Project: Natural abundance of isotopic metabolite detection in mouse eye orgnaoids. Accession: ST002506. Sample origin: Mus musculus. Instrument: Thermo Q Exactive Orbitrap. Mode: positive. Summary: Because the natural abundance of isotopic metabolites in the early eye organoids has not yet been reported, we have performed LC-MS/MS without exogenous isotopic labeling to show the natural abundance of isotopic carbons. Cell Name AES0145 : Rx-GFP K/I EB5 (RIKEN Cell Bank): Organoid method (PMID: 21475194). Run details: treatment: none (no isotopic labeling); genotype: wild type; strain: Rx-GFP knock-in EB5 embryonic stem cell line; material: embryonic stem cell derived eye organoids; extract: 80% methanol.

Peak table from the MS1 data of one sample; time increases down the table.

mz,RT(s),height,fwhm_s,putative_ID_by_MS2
357.2488,1057,4.1e6,31,
84.0807,1057,3.4e6,69,
130.0862,1062,2.5e7,10,
123.0552,1062,1.5e7,199,
77.0701,1067,2.2e7,18,
90.0913,1067,4.4e6,11,
114.0662,1070,1.3e7,204,C4H8N3O+
369.2488,1081,1.5e6,28,
77.0701,1083,2.3e7,20,
83.0603,1090,5.7e6,36,
146.0811,1090,2.9e6,262,C6H12NO3+
77.0701,1098,2.5e7,15,
77.0701,1103,2.4e7,7,
84.0444,1103,3.5e6,95,
134.0906,1104,3.4e6,280,
116.0705,1106,1.4e7,169,C5H10NO2+
90.0550,1106,8.9e6,10,
90.0913,1108,5.3e6,15,
132.1018,1113,3.0e7,23,C6H14NO2+
77.0701,1113,2.3e7,8,
83.0603,1113,6.0e6,20,
146.0811,1113,3.5e6,20,C6H12NO3+
83.0603,1121,6.2e6,11,
90.0913,1124,6.2e6,16,
132.1018,1132,3.0e7,7,C6H14NO2+
77.0701,1134,3.1e7,25,
83.0603,1134,7.3e6,10,
90.0913,1134,6.0e6,10,
90.0913,1139,6.4e6,10,
84.0444,1142,3.5e6,59,
90.0549,1144,9.9e6,10,
77.0701,1145,3.1e7,18,
132.1018,1145,3.1e7,16,C6H14NO2+
116.0706,1145,1.5e7,16,C5H10NO2+
136.1063,1145,4.0e6,92,
90.0549,1150,1.0e7,16,
165.0507,1150,9.7e6,204,
134.0906,1150,3.9e6,43,
123.0552,1152,1.4e7,48,
77.0701,1154,3.3e7,7,
